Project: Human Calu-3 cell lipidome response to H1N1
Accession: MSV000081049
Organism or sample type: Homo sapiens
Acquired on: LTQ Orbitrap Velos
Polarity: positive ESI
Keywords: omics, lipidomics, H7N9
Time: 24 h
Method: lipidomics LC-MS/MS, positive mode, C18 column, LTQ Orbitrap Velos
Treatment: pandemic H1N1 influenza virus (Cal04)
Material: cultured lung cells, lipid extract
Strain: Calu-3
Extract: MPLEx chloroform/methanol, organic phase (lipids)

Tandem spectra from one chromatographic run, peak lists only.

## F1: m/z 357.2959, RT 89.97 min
95.084 6
104.962 5
109.099 8
115.038 100
121.099 6
135.079 6
204.970 7
209.074 7
224.977 9
236.093 5
247.016 5
256.944 7
273.972 11
286.007 6
287.005 23
296.920 11
314.920 8
315.008 13
332.931 11
339.234 7
348.227 6
357.292 16

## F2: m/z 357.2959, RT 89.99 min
113.140 9
115.047 37
133.055 17
223.180 7
227.244 22
243.119 5
245.090 100
247.290 5
255.140 6
257.325 8
265.114 5
269.146 11
283.183 9
297.019 31
298.089 5
299.126 12
311.133 9
312.165 7
313.218 5
315.064 7
321.213 12
339.278 88

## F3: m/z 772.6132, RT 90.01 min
184.009 100
394.410 4
515.890 3
524.713 2
535.389 4
584.613 2
602.034 3
626.605 5
631.582 4
649.691 6
690.374 3
703.591 3
712.893 13
713.869 10
729.621 13
754.644 14

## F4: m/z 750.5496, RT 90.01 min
184.071 100
185.075 21
186.075 8
315.897 2
316.900 6
361.269 4
387.284 6
398.991 10
399.991 9
400.992 23

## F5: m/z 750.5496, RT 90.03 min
184.070 100
185.146 23
361.401 20
364.373 68
387.411 22
390.253 64
562.266 15
589.502 14
609.444 29
652.723 15
665.345 22
688.989 16
689.906 25
690.582 34
691.562 36
692.350 45
693.122 24
707.564 65
714.587 18
731.746 37
732.612 84
733.478 37
